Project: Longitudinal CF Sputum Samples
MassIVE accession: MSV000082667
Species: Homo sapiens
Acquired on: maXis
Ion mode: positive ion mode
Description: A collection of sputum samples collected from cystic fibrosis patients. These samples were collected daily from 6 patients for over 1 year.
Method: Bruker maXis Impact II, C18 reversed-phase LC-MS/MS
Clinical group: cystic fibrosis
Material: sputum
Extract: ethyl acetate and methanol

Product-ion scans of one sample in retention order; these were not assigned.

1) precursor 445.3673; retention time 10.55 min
- over 25%: 445.3659
- up to 25%: 443.3601, 443.2414, 237.1111, 183.0168, 181.0813, 165.0531, 123.0389

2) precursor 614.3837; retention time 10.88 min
- over 25%: 265.2729, 264.2690, 138.0533
- up to 25%: 520.5111, 295.1565, 282.2791, 253.1387, 252.2699, 237.1089, 235.1283, 209.0804, 204.0861, 186.0732, 181.0811, 168.0623, 144.0639, 126.0506, 123.0392

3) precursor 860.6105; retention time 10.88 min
- over 25%: 518.4955, 262.2526, 184.0719
- up to 25%: 520.5012, 519.4990, 500.4865, 488.4845, 387.1967, 281.2834, 280.2627, 264.2634, 263.2557, 263.1215, 250.2510, 237.1062, 197.0793, 185.0774, 123.0397

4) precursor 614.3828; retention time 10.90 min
- over 25%: 265.2737, 264.2696, 138.0527
- up to 25%: 313.1656, 282.2800, 269.1363, 267.1197, 253.1403, 252.2674, 209.0788, 186.0764, 181.0808, 168.0660, 144.0645, 139.0559, 137.0545, 126.0507, 123.0376

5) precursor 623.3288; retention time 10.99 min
- over 25%: 159.0198, 123.0388, 117.0073, 83.0444
- up to 25%: 417.1595, 353.1907, 279.1205, 267.1192, 251.1252, 223.0941, 215.0851, 211.0511, 209.0777, 193.0834, 181.0823, 165.0293, 147.1144, 147.0199

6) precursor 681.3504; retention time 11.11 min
- over 25%: 643.2951
- up to 25%: 645.3016, 644.2966, 621.3120, 565.2502, 510.1932, 509.1872, 453.1244, 335.1780, 279.1156, 271.2060, 223.0517, 215.1441

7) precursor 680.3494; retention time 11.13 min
- over 25%: 643.2952
- up to 25%: 644.2979, 622.3166, 621.3124, 566.2526, 565.2504, 510.1902, 509.1863, 453.1250, 335.1784, 279.1150, 271.2078, 241.0612, 223.0513, 184.0712

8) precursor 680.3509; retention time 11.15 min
- over 25%: 643.2941, 184.0707
- up to 25%: 644.3014, 621.3235, 565.2526, 510.1881, 509.1910, 453.1268, 321.1619, 280.1192, 279.1137, 255.1199, 251.1246, 223.0494, 209.0789, 185.0753, 137.0552, 123.0385

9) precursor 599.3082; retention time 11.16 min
- over 25%: 597.4589, 329.1628, 325.1611, 295.1529, 295.1158, 255.1277, 237.1105, 209.0783, 195.0966, 193.0849, 181.0834, 179.0679, 165.0491, 163.0699, 137.0566, 125.0192, 123.0387, 109.0614

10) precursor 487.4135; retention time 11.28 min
- over 25%: 487.4139
- up to 25%: 485.3987, 485.2645, 279.1184, 255.1231, 235.1268, 223.0903, 209.0791, 197.0768, 193.0816, 181.0801, 165.0901, 165.0500, 137.0544, 123.0768, 123.0388, 121.0599, 107.0840

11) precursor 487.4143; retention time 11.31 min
- over 25%: 487.4124, 123.0386
- up to 25%: 485.3912, 485.2753, 431.3507, 283.1158, 253.1071, 223.0965, 221.1157, 209.0765, 195.0985, 183.0594, 181.0846, 165.0911, 165.0452, 138.0945, 137.0564, 99.0414

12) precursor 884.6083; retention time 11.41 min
- over 25%: 884.6082
- up to 25%: 457.2273, 439.2321, 365.1050, 337.1559, 309.1311, 267.1253, 251.1244, 239.0874, 237.1090, 211.0933, 209.0773, 207.0979, 193.0827, 184.0735, 181.0838, 123.0735, 123.0435

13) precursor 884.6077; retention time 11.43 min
- over 25%: 884.6070
- up to 25%: 722.5474, 365.0988, 279.0075, 269.1313, 253.0961, 237.1160, 223.0911, 221.1111, 197.0792, 195.0967, 193.0850, 185.0717, 184.0723, 138.0640, 137.0557, 124.9945, 123.0394

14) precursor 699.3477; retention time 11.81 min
- over 25%: 184.0725, 123.0398
- up to 25%: 397.1875, 381.1879, 343.1725, 341.1582, 329.1629, 267.1192, 264.2680, 255.1215, 239.0848, 237.1117, 223.0923, 209.0769, 197.0767, 185.0744, 137.0545, 124.9979

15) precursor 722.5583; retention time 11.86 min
- over 25%: 722.5532
- up to 25%: 381.1868, 365.1974, 341.1637, 329.1644, 295.1545, 281.1375, 255.1210, 253.1105, 251.1259, 237.1051, 197.0752, 193.0863, 184.0714, 181.0831, 138.0632, 137.0561, 123.0391

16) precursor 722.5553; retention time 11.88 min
- over 25%: 722.5556
- up to 25%: 381.1871, 329.1557, 311.1520, 309.1661, 309.1278, 281.1343, 255.1199, 251.1237, 237.1089, 209.0788, 197.0784, 195.0998, 193.0831, 184.0731, 181.0831, 137.0555, 123.0381

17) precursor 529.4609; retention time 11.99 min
- over 25%: 529.4623
- up to 25%: 527.4414, 473.3932, 329.1531, 305.1349, 255.1173, 237.1104, 225.0764, 223.0920, 210.0804, 209.0801, 197.0732, 193.0842, 181.0821, 165.0518, 137.0550, 123.0393, 109.0971

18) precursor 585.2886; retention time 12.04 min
- over 25%: 329.1591, 325.1613, 223.0893, 209.0780, 181.0828, 137.0547, 123.0383
- up to 25%: 341.1556, 283.1161, 255.1200, 251.1288, 237.1112, 221.1133, 195.1024, 193.0815, 179.0675, 163.0725, 97.0590

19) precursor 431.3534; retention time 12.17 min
- over 25%: 205.1210, 165.0889
- up to 25%: 429.3733, 247.1681, 233.1527, 219.1389, 191.1059, 177.1243, 177.0916, 175.1101, 167.0691, 166.0919, 165.0524, 163.1107, 149.0929, 137.0915, 135.0793, 123.0364

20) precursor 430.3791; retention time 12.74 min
- over 25%: 165.0893
- up to 25%: 430.3830, 255.1252, 219.1402, 209.0779, 205.1227, 201.1264, 197.0786, 191.1081, 177.1267, 177.0878, 166.0956, 164.0853, 163.1110, 149.0949, 135.0779, 123.0397, 109.0980

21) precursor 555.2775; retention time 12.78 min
- over 25%: 237.1095, 137.0557, 123.0392
- up to 25%: 325.1587, 311.1430, 295.1537, 293.1346, 255.1202, 251.1269, 223.0912, 209.0781, 197.0787, 195.0979, 193.0811, 181.0828, 165.0491, 163.0700, 124.0426

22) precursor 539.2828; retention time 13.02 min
- over 25%: 265.2715, 264.2707, 123.0392
- up to 25%: 537.3020, 295.1552, 282.2797, 279.1235, 255.1226, 252.2641, 251.1271, 237.1095, 235.1292, 235.0970, 223.0924, 221.1150, 193.0850, 181.0805, 179.1077

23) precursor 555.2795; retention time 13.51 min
- over 25%: 555.2805, 553.2875, 323.1443, 311.1497, 309.1355, 295.1549, 279.1210, 267.1215, 253.1067, 237.1078, 223.0958, 209.0781, 193.0827, 181.0824, 179.0666, 137.0565, 123.0376, 121.0586

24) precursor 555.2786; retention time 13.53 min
- over 25%: 313.1665, 307.1488, 295.1525, 267.1201, 251.1244, 237.1111, 235.1311, 197.0772, 193.0829, 181.0818, 137.0539, 123.0388, 121.0591
- up to 25%: 309.1675, 309.1343, 293.1366, 255.1209, 239.1260

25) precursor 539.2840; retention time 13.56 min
- over 25%: 282.2801
- up to 25%: 537.2962, 299.3100, 295.1537, 293.1411, 283.2830, 281.2957, 279.1181, 265.1071, 237.1045, 223.0937, 221.1139, 209.0777, 193.0818, 181.0832, 137.0534, 123.0386, 121.0580

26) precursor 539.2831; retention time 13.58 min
- over 25%: 282.2799
- up to 25%: 299.3064, 295.1507, 295.1204, 293.1715, 283.2832, 281.2989, 279.1553, 237.1114, 235.1281, 223.0942, 209.0806, 197.0748, 195.0939, 193.0819, 181.0852, 137.0552, 123.0380

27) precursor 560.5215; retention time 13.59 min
- over 25%: 560.5218, 123.0388
- up to 25%: 557.4903, 557.4519, 557.4094, 313.1628, 311.1468, 297.1317, 293.1732, 283.1162, 279.1186, 251.0884, 221.1167, 197.0751, 195.0984, 183.0600, 181.0823, 137.0561

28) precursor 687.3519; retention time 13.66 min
- over 25%: 685.4376
- up to 25%: 685.5748, 385.1839, 369.1877, 337.1577, 329.1581, 325.1628, 307.1553, 267.1180, 255.1178, 209.0769, 197.0764, 195.0982, 183.0607, 181.0831, 137.0533, 123.0381, 121.0612

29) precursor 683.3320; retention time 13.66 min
- over 25%: 495.2685, 343.1717, 313.1606, 295.1519, 255.1230, 253.1036, 251.1247, 223.0948, 197.0780, 193.0841, 181.0813, 137.0543, 123.0390
- up to 25%: 309.1276, 221.1152, 209.0772, 183.0601, 125.0186

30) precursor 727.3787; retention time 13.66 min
- over 25%: 686.4420, 685.4355
- up to 25%: 687.4495, 385.1873, 369.1878, 365.1584, 267.1197, 255.1211, 237.1113, 223.0927, 221.1110, 209.0791, 197.0754, 181.0845, 179.0661, 137.0527, 123.0382, 121.0596

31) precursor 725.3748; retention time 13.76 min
- over 25%: 686.4419, 685.4384
- up to 25%: 687.4409, 397.1932, 385.1870, 381.1918, 365.1610, 325.1667, 279.1205, 255.1204, 209.0789, 197.0755, 193.0826, 181.0839, 163.0722, 137.0539, 123.0385, 121.0614

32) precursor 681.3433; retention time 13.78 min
- over 25%: 607.3970, 551.3223, 379.2162, 341.1567, 321.1673, 255.1193, 251.1253, 237.1093, 221.1137, 211.0950, 209.0801, 197.0772, 195.0989, 193.0831, 181.0822, 137.0556, 123.0379, 121.0591

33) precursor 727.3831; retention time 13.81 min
- over 25%: 686.4382, 685.4368, 137.0549, 123.0377
- up to 25%: 687.4453, 365.2019, 329.1590, 295.1502, 255.1198, 251.1247, 237.1086, 209.0801, 197.0758, 193.0823, 184.0686, 183.0605, 181.0803, 179.0669

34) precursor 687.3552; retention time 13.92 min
- over 25%: 685.4377, 255.1217, 137.0553, 123.0382
- up to 25%: 385.1843, 337.1633, 329.1526, 325.1655, 311.1505, 281.1344, 253.1037, 237.1096, 209.0750, 197.0756, 195.0981, 193.0808, 181.0798, 121.0598
